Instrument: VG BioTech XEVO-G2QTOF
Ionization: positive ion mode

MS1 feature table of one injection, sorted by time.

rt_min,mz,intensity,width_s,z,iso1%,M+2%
1.92,291.952,1.8e2,3,-,-,-
1.92,120.081,1.7e2,1,-,-,-
1.92,277.137,1.1e2,2,-,-,-
1.92,198.145,1.1e2,2,-,-,-
1.93,142.125,1.3e2,2,-,-,-
1.93,163.038,2.0e2,2,-,-,-
1.94,202.184,3.4e2,1,-,-,-
1.94,186.073,1.6e2,2,-,-,-
1.94,476.133,3.0e2,1,-,-,-
1.94,198.150,1.6e2,1,-,-,-
1.94,142.119,2.0e2,3,-,-,-
1.94,232.094,1.8e2,1,-,-,-
1.95,128.952,2.2e2,1,-,-,-
1.95,199.986,1.8e2,1,-,-,-
1.95,477.123,1.3e2,1,-,-,-
1.95,230.990,1.2e2,2,-,-,-
1.95,112.016,1.1e2,2,-,-,-
1.95,147.029,2.0e2,6,-,-,-
1.95,257.110,1.9e2,1,-,-,-
1.95,85.029,1.2e2,1,-,-,-
1.95,159.967,1.1e2,2,-,-,-
1.95,258.147,1.1e2,2,-,-,-
1.96,154.989,1.8e2,2,-,-,-
1.96,157.012,1.8e2,2,-,-,-
1.96,232.978,1.6e2,1,-,-,-
1.96,249.123,1.5e2,3,-,-,-
1.96,253.132,1.1e2,2,-,-,-
1.96,199.991,1.5e2,1,-,-,-
1.96,184.990,1.4e2,2,-,-,-
1.96,176.038,1.1e2,1,-,-,-
1.97,306.043,1.1e2,3,-,-,-
1.98,169.977,3.0e2,2,-,-,-
1.98,125.066,2.2e2,3,-,-,-
1.98,116.052,1.4e2,3,-,-,-
1.98,154.969,1.2e2,2,-,-,-
1.98,145.049,1.1e2,2,-,-,-
1.98,265.153,2.3e2,2,-,-,-
1.98,181.088,1.6e2,2,-,-,-
1.99,121.064,1.2e2,3,-,-,-
1.99,204.087,1.3e2,2,-,-,-
1.99,310.057,1.2e2,2,-,-,-
1.99,184.985,2.4e2,3,-,-,-
2.00,112.018,1.4e2,7,-,-,-
2.00,96.961,1.2e2,1,-,-,-
2.00,123.041,1.2e2,1,-,-,-
2.00,157.015,2.5e2,1,-,-,-
2.00,189.126,1.2e2,3,-,-,-
2.00,110.020,2.8e2,2,-,-,-
2.00,130.050,2.0e2,3,-,-,-
2.00,242.984,1.6e2,6,-,-,-
2.00,176.093,1.5e2,1,-,-,-
2.01,171.989,2.0e2,1,-,-,-
2.01,113.965,1.6e2,1,-,-,-
2.01,222.094,1.1e2,2,-,-,-
2.01,292.049,1.7e2,1,-,-,-
2.01,211.055,1.5e2,2,-,-,-
2.01,197.082,1.4e2,2,-,-,-
2.01,605.240,2.2e2,3,-,-,-
2.01,156.965,1.2e2,7,-,-,-
2.02,259.075,1.5e2,2,-,-,-
2.02,476.103,1.4e2,1,-,-,-
2.02,186.955,3.6e2,2,-,-,-
2.02,171.993,2.6e2,1,-,-,-
2.02,148.060,2.1e2,3,-,-,-
2.02,242.979,1.6e2,1,-,-,-
2.02,129.015,2.6e2,2,-,-,-
2.02,209.092,2.4e2,2,-,-,-
2.02,154.989,2.0e2,3,-,-,-
2.02,310.055,1.8e2,1,-,-,-
2.03,308.096,2.5e2,4,-,-,-
2.03,184.983,1.9e2,2,-,-,-
2.03,204.084,1.1e2,4,-,-,-
2.03,371.152,1.1e2,2,-,-,-
2.03,410.158,1.4e2,3,-,-,-
2.03,152.075,1.2e2,5,-,-,-
2.04,154.993,1.7e2,3,-,-,-
2.04,169.106,1.6e2,2,-,-,-
2.04,158.003,1.5e2,3,-,-,-
2.04,201.955,1.4e2,3,-,-,-
2.04,157.012,2.1e2,3,-,-,-
2.04,291.949,1.6e2,3,-,-,-
2.06,292.045,1.9e2,3,-,-,-
2.06,199.987,1.9e2,4,-,-,-
2.06,351.103,1.2e2,2,-,-,-
2.07,128.950,3.7e2,8,-,-,-
2.07,130.053,1.4e2,3,-,-,-
2.07,605.222,2.5e2,3,-,-,-
2.07,120.080,2.1e2,7,-,-,-
2.07,186.960,1.9e2,4,-,-,-
2.07,291.087,1.6e2,5,-,-,-
2.07,168.097,1.6e2,1,-,-,-
2.07,111.985,1.2e2,4,-,-,-
2.08,251.141,2.3e2,3,-,-,-
2.08,539.131,1.3e2,4,-,-,-
2.08,308.089,3.0e2,1,-,-,-
2.08,310.179,1.0e2,1,-,-,-
2.09,209.044,2.0e2,2,-,-,-
2.09,111.006,1.2e2,3,-,-,-
2.09,153.137,1.2e2,4,-,-,-
2.09,210.076,2.4e2,2,-,-,-
2.09,154.989,1.6e2,2,-,-,-
2.09,130.048,1.6e2,4,-,-,-
2.09,281.110,1.4e2,1,-,-,-
2.10,184.982,1.1e2,2,-,-,-
2.10,166.074,1.3e2,1,-,-,-
2.10,276.053,1.1e2,1,-,-,-
2.10,182.984,3.4e2,12,-,-,-
2.10,540.128,1.1e2,2,-,-,-
2.11,171.991,1.9e2,2,-,-,-
2.11,251.139,3.3e2,1,-,-,-
2.11,112.017,2.6e2,1,-,-,-
2.11,181.064,2.5e2,1,-,-,-
2.11,89.506,1.4e2,3,-,-,-
2.11,311.131,1.1e2,2,-,-,-
2.12,182.986,2.3e2,2,-,-,-
2.12,345.144,1.7e2,3,-,-,-
2.12,293.113,1.2e2,2,-,-,-
2.12,202.956,2.4e2,1,-,-,-
2.12,159.964,1.4e2,3,-,-,-
2.12,184.978,1.1e2,4,-,-,-
2.12,139.039,1.4e2,3,-,-,-
2.12,120.077,1.1e2,2,-,-,-
2.13,460.217,2.3e2,3,-,-,-
2.13,225.082,1.1e2,2,-,-,-
2.13,150.073,3.1e2,2,2,26,-
2.13,128.947,2.1e2,2,-,-,-
2.14,426.022,1.9e2,2,-,-,-
2.14,350.103,1.9e2,3,-,-,-
2.14,350.096,2.1e2,2,-,-,-
2.14,88.113,1.9e2,2,-,-,-
2.14,382.192,1.5e2,2,-,-,-
2.14,390.142,1.4e2,2,-,-,-
2.14,127.570,1.1e2,3,-,-,-
2.14,489.204,1.0e2,2,-,-,-
2.15,148.060,1.9e2,3,-,-,-
2.15,354.086,1.2e2,2,-,-,-
2.15,390.135,1.2e2,2,-,-,-
2.15,181.064,2.9e2,2,-,-,-
2.16,171.995,2.1e2,5,-,-,-
2.16,113.964,1.8e2,8,-,-,-
2.16,356.110,2.5e2,4,-,-,-
2.16,308.088,1.8e2,3,-,-,-
2.16,370.241,1.6e2,3,-,-,-
2.16,141.964,1.3e2,2,-,-,-
2.16,563.162,1.2e2,4,-,-,-
2.16,313.090,1.1e2,3,-,-,-
2.16,193.068,2.4e2,10,-,-,-
2.16,426.028,1.7e2,4,-,-,-
2.16,328.197,1.5e2,3,-,-,-
2.16,179.034,1.3e2,5,-,-,-
2.17,139.035,1.5e2,3,-,-,-
2.17,113.058,1.1e2,2,-,-,-
2.18,413.196,2.6e2,3,-,-,-
2.18,157.048,1.2e2,5,-,-,-
2.19,171.989,1.7e2,4,-,-,-
2.19,129.053,1.5e2,2,-,-,-
2.19,125.064,1.6e2,4,-,-,-
2.19,250.137,1.4e2,4,-,-,-
2.19,156.963,1.2e2,4,-,-,-
2.20,253.154,2.5e2,4,-,-,-
2.20,96.960,1.3e2,5,-,-,-
2.20,373.112,1.1e2,5,-,-,-
2.23,182.981,3.0e2,4,-,-,-
2.23,427.209,2.6e2,5,-,-,-
2.23,356.105,1.4e2,4,-,-,-
2.23,169.978,3.3e2,7,-,-,-
2.23,199.987,1.5e2,2,-,-,-
2.25,192.065,3.1e2,6,-,-,-
2.26,209.094,2.4e2,3,-,-,-
2.27,107.049,2.3e2,2,-,-,-
2.27,121.064,2.8e2,2,-,-,-
2.27,168.096,1.5e2,2,-,-,-
2.28,103.054,2.2e2,3,-,-,-
2.28,361.144,1.7e2,3,-,-,-
2.28,308.091,1.7e2,3,-,-,-
2.28,138.088,1.7e2,4,-,-,-
2.28,139.002,1.6e2,11,-,-,-
2.29,245.057,1.8e2,4,-,-,-
2.30,197.081,2.2e2,3,-,-,-
2.30,121.068,1.6e2,5,-,-,-
2.31,237.091,3.3e2,4,-,-,-
2.31,252.143,2.9e2,5,-,-,-
2.31,168.067,1.8e2,2,-,-,-
2.33,113.963,1.8e2,9,-,-,-
2.33,127.077,1.1e2,2,-,-,-
2.33,171.992,3.2e2,10,-,-,-
2.33,382.190,1.1e2,4,-,-,-
2.34,278.607,3.1e2,3,2,28,-
2.34,171.151,1.6e2,4,-,-,-
2.34,89.506,1.4e2,6,-,-,-
2.34,620.250,1.2e2,3,-,-,-
2.37,141.957,3.4e2,7,-,-,-
2.37,128.948,3.4e2,3,-,-,-
2.37,483.198,3.2e2,3,-,-,-
2.37,605.226,2.8e2,3,-,-,-
2.37,130.049,1.6e2,5,-,-,-
2.37,112.018,1.5e2,3,-,-,-
2.37,116.067,1.1e2,5,-,-,-
2.38,221.089,3.0e2,5,-,-,-
2.38,355.092,1.6e2,2,-,-,-
2.38,153.127,1.2e2,4,-,-,-
2.38,619.253,3.0e2,7,-,-,-
2.38,606.240,1.6e2,5,-,-,-
2.38,331.082,1.4e2,2,-,-,-
2.38,175.059,1.4e2,5,-,-,-
2.38,279.135,1.2e2,3,-,-,-
2.39,373.112,3.3e2,2,-,-,-
2.39,139.039,1.9e2,3,-,-,-
2.39,278.603,1.3e2,3,-,-,-
2.39,169.973,3.7e2,9,-,-,-
2.39,193.073,2.2e2,3,-,-,-
2.39,258.070,1.2e2,2,-,-,-
2.40,171.064,2.1e2,4,-,-,-
2.40,153.056,1.4e2,3,-,-,-
2.40,265.152,1.1e2,3,-,-,-
2.41,184.983,2.1e2,6,-,-,-
2.42,164.045,1.7e2,4,-,-,-
2.42,184.989,1.6e2,4,-,-,-
2.42,184.096,1.6e2,4,-,-,-
2.42,308.097,1.3e2,4,-,-,-
2.43,126.072,2.5e2,3,-,-,-
2.43,265.115,2.2e2,4,-,-,-
2.43,501.274,2.1e2,2,-,-,-
2.43,266.126,1.1e2,2,-,-,-
2.44,517.158,1.3e2,3,-,-,-
2.44,111.982,1.3e2,5,-,-,-
2.45,153.055,1.5e2,3,-,-,-
2.45,171.147,1.4e2,2,-,-,-
2.45,157.049,1.4e2,7,-,-,-
2.45,203.140,3.1e2,4,-,-,-
2.46,115.086,2.9e2,6,-,-,-
2.46,193.069,1.7e2,3,-,-,-
2.47,199.983,1.6e2,6,-,-,-
2.47,156.966,1.5e2,6,-,-,-
2.47,129.018,2.1e2,6,-,-,-
2.48,182.982,2.3e2,4,-,-,-
2.48,148.059,1.5e2,4,-,-,-
2.49,154.990,2.3e2,6,-,-,-
2.52,147.042,3.0e2,4,-,-,-
2.53,186.956,3.5e2,18,-,-,-
2.53,89.508,1.6e2,6,-,-,-
2.53,169.978,3.6e2,15,-,-,-
2.53,113.965,1.5e2,4,-,-,-
2.54,137.059,2.0e2,3,-,-,-
2.55,195.068,1.8e2,3,-,-,-
2.55,249.132,1.5e2,2,-,-,-
2.55,153.127,1.2e2,2,-,-,-
2.55,229.154,1.2e2,4,-,-,-
2.55,257.648,2.9e2,3,-,-,-
2.55,335.107,1.9e2,2,-,-,-
2.56,135.103,1.2e2,2,-,-,-
2.56,339.055,1.1e2,2,-,-,-
2.56,153.054,3.0e2,2,-,-,-
2.56,266.666,1.7e2,2,-,-,-
2.56,105.070,1.7e2,2,-,-,-
2.56,319.118,1.3e2,3,-,-,-
2.57,139.042,2.1e2,3,-,-,-
2.57,281.103,1.2e2,2,-,-,-
2.57,335.118,3.6e2,2,-,-,-
2.57,202.952,3.2e2,7,-,-,-
2.57,163.042,2.7e2,2,-,-,-
2.57,342.213,1.6e2,2,-,-,-
2.57,153.050,1.5e2,5,-,-,-
2.57,135.101,1.3e2,2,-,-,-
2.57,184.984,1.3e2,2,-,-,-
2.57,122.095,1.2e2,3,-,-,-
2.58,249.126,1.1e2,2,-,-,-
2.58,182.962,1.2e2,3,-,-,-
2.59,141.957,3.1e2,7,-,-,-
2.59,113.964,2.0e2,1,-,-,-
2.59,148.062,1.5e2,3,-,-,-
2.59,171.992,3.3e2,2,-,-,-
2.59,151.037,1.2e2,3,-,-,-
2.59,129.021,1.2e2,1,-,-,-
2.60,146.118,3.4e2,2,-,-,-
2.60,130.048,2.0e2,2,-,-,-
2.60,308.087,2.0e2,1,-,-,-
2.60,1014.381,2.4e2,1,-,-,-
2.60,484.193,2.0e2,2,-,-,-
2.60,257.644,1.2e2,2,-,-,-
2.61,141.960,2.6e2,2,-,-,-
2.61,267.168,1.9e2,2,-,-,-
2.61,792.291,1.7e2,2,-,-,-
2.61,141.953,1.1e2,2,-,-,-
2.61,171.995,2.8e2,1,-,-,-
2.61,111.020,2.4e2,4,-,-,-
2.61,984.363,2.2e2,2,-,-,-
2.61,110.019,3.5e2,28,-,-,-
2.61,792.308,1.5e2,1,-,-,-
2.61,153.092,1.2e2,1,-,-,-
2.62,129.016,1.5e2,2,-,-,-
2.62,154.992,2.1e2,3,-,-,-
2.62,158.003,2.0e2,5,-,-,-
2.62,474.112,1.5e2,2,-,-,-
2.62,115.076,1.3e2,2,-,-,-
2.63,186.960,2.8e2,2,-,-,-
2.63,207.065,2.0e2,2,-,-,-
2.63,273.060,1.2e2,1,-,-,-
2.63,519.155,1.2e2,2,-,-,-
2.63,184.983,1.6e2,6,-,-,-
2.63,206.044,1.5e2,1,-,-,-
2.64,137.060,2.0e2,2,-,-,-
2.64,1417.379,1.3e2,7,-,-,-
2.64,129.019,1.2e2,6,-,-,-
2.65,724.208,2.8e2,6,-,-,-
2.65,736.158,2.6e2,8,-,-,-
2.65,763.123,1.6e2,7,-,-,-
2.68,298.098,3.7e2,6,-,-,-
2.68,804.127,3.0e2,5,1,39,-
2.68,242.138,2.0e2,4,-,-,-
2.68,745.140,1.9e2,6,-,-,-
2.68,736.650,1.4e2,5,-,-,-
2.68,619.243,1.4e2,6,-,-,-
2.70,747.172,3.4e2,6,-,-,-
2.70,147.045,3.2e2,5,-,-,-
2.70,141.959,2.5e2,7,-,-,-
2.70,223.130,2.0e2,5,-,-,-
2.70,249.131,1.4e2,6,-,-,-
2.71,171.992,2.2e2,12,-,-,-
2.71,804.161,1.3e2,6,-,-,-
2.72,448.196,2.2e2,3,-,-,-
2.73,307.173,3.0e2,2,-,-,-
2.73,141.956,2.3e2,13,-,-,-
2.73,809.121,1.9e2,2,-,-,-
2.73,125.061,1.1e2,4,-,-,-
2.73,619.255,3.7e2,7,-,-,-
2.73,202.953,2.2e2,2,-,-,-
2.73,762.129,2.2e2,4,-,-,-
2.73,721.168,1.7e2,4,-,-,-
2.73,129.017,1.3e2,6,-,-,-
2.73,308.083,1.1e2,2,-,-,-
2.74,762.100,3.0e2,10,-,-,-
2.74,287.105,2.6e2,5,-,-,-
2.74,394.588,1.8e2,6,-,-,-
2.74,132.045,1.7e2,3,-,-,-
2.74,692.175,1.6e2,4,-,-,-
2.75,289.117,2.4e2,5,-,-,-
2.75,801.108,1.6e2,2,-,-,-
2.75,600.072,1.2e2,3,-,-,-
2.75,273.060,3.2e2,3,-,-,-
2.75,660.172,2.4e2,9,-,-,-
2.75,748.151,1.5e2,6,-,-,-
2.75,749.150,1.4e2,2,-,-,-
2.75,175.063,1.2e2,4,-,-,-
2.76,727.212,2.7e2,5,-,-,-
2.76,402.079,1.6e2,1,-,-,-
2.76,403.083,1.6e2,9,-,-,-
2.76,158.117,1.3e2,7,-,-,-
2.76,499.131,1.3e2,3,-,-,-
2.76,403.073,1.3e2,7,-,-,-
2.76,718.130,1.2e2,3,-,-,-
2.76,620.253,1.2e2,3,-,-,-
2.77,320.171,1.9e2,6,-,-,-
2.78,803.108,1.7e2,4,-,-,-
2.78,308.090,1.6e2,5,-,-,-
2.78,518.134,2.8e2,3,-,-,-
2.78,146.060,2.3e2,4,-,-,-
2.78,273.064,2.2e2,4,-,-,-
2.78,111.017,1.8e2,9,-,-,-
2.78,153.127,1.5e2,11,-,-,-
2.78,139.037,1.4e2,3,-,-,-
2.79,128.951,2.9e2,10,-,-,-
2.82,154.988,2.3e2,14,-,-,-
2.82,156.967,1.2e2,4,-,-,-
2.83,130.066,1.7e2,7,-,-,-
2.83,130.051,1.6e2,5,-,-,-
2.83,190.086,3.6e2,6,-,-,-
2.83,157.049,1.9e2,7,-,-,-
2.83,174.092,1.6e2,3,-,-,-
2.84,341.089,3.6e2,3,-,-,-
2.84,202.950,2.2e2,9,-,-,-
2.84,1415.398,2.0e2,4,-,-,-
2.84,373.060,1.4e2,2,-,-,-
2.84,158.002,1.1e2,8,-,-,-
2.85,747.141,3.3e2,7,-,-,-
2.85,499.120,3.0e2,3,-,-,-
2.85,723.196,2.5e2,8,1,33,-
2.85,447.123,2.4e2,5,-,-,-
2.85,735.649,2.3e2,4,2,138,-
2.85,1089.750,1.6e2,4,2,132,-
2.85,601.089,1.3e2,6,-,-,-
2.85,374.076,1.3e2,5,-,-,-
2.85,89.505,1.2e2,7,-,-,-
2.85,172.075,1.1e2,7,-,-,-
2.86,748.158,2.5e2,7,-,-,-
2.86,382.063,2.4e2,9,2,34,-
2.86,973.368,2.1e2,3,-,-,-
2.86,531.110,1.6e2,7,-,-,-
2.86,356.102,1.4e2,7,-,-,-
2.86,499.141,1.2e2,5,-,-,-
2.87,736.653,3.4e2,4,2,77,-
2.87,803.139,2.3e2,5,-,-,-
2.87,735.658,2.2e2,4,2,145,-
2.87,296.067,2.0e2,5,-,-,-
2.87,141.959,1.8e2,10,-,-,-
2.87,279.171,1.4e2,4,-,-,-
2.87,1416.391,1.3e2,6,-,-,-
2.87,1415.358,1.1e2,5,-,-,-
2.88,182.986,2.5e2,3,-,-,-
2.88,724.212,1.8e2,7,-,-,-
